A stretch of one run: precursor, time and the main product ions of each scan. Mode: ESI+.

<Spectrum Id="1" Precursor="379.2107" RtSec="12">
<mz_array>149.0158 154.9251 196.9336 214.9437 232.9527 256.9536 256.9908 258.9501 274.9976 318.9756</mz_array>
<intensity_array>10 9 12 100 9 24 10 30 8 11</intensity_array>
</Spectrum>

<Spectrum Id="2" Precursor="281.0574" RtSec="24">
<mz_array>100.9149 112.8971 114.8947 116.8904 138.9379 167.0826 206.9857 207.0118 222.9848 281.0577</mz_array>
<intensity_array>3 3 11 62 8 7 6 13 6 100</intensity_array>
</Spectrum>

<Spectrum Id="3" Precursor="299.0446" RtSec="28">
<mz_array>96.9539 121.0004 130.9386 187.0027 217.0204 225.0931 239.0000 239.1177 243.0669 299.0438</mz_array>
<intensity_array>13 14 40 46 53 15 74 20 31 100</intensity_array>
</Spectrum>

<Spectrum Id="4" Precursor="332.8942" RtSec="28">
<mz_array>136.9405 234.9154 332.8928</mz_array>
<intensity_array>100 82 18</intensity_array>
</Spectrum>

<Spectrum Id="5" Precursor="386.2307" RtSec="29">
<mz_array>131.0850 173.1309 176.0793 251.1005 277.1977 304.0452 323.1989 325.9605 369.2387 386.2336</mz_array>
<intensity_array>10 10 5 9 6 6 100 5 6 42</intensity_array>
</Spectrum>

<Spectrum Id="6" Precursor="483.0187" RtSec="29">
<mz_array>136.9401 160.9030 220.9462 302.9353 318.9108 319.0130 324.9060 400.9205 444.9125 446.9128</mz_array>
<intensity_array>21 21 20 22 19 100 27 20 44 37</intensity_array>
</Spectrum>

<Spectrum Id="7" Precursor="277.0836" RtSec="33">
<mz_array>98.9762 112.8942 156.9349 157.0190 157.0481 159.0007 199.0303 217.0206 219.1724 277.0866</mz_array>
<intensity_array>28 8 7 21 7 7 5 23 9 100</intensity_array>
</Spectrum>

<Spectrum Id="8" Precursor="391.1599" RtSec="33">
<mz_array>203.0432 207.0434 225.0546 251.0313 269.0451 287.0543 331.0455 374.2472 391.1614</mz_array>
<intensity_array>17 10 13 7 15 22 100 6 12</intensity_array>
</Spectrum>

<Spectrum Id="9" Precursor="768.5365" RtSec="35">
<mz_array>376.2585 393.2854 751.5115 768.5372</mz_array>
<intensity_array>100 77 15 17</intensity_array>
</Spectrum>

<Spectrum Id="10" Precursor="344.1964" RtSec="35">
<mz_array>59.0629 115.0570 135.0458 173.0608 201.0550 286.1439 327.0759 344.1998</mz_array>
<intensity_array>83 5 6 4 44 100 21 57</intensity_array>
</Spectrum>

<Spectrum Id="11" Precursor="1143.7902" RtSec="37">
<mz_array>376.2596 393.2862 751.5090 768.5360 1143.7874</mz_array>
<intensity_array>57 100 33 73 18</intensity_array>
</Spectrum>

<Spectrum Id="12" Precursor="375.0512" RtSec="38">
<mz_array>78.0355 148.0519 148.0882 149.0536 149.0913 176.0822 177.0855</mz_array>
<intensity_array>5 55 11 34 11 100 88</intensity_array>
</Spectrum>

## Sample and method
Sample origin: Homo sapiens
Method: QTOF positive mode
Time: baseline before first ECT
Treatment: electroconvulsive therapy
Material: blood plasma
Clinical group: treatment-resistant depression
Dataset: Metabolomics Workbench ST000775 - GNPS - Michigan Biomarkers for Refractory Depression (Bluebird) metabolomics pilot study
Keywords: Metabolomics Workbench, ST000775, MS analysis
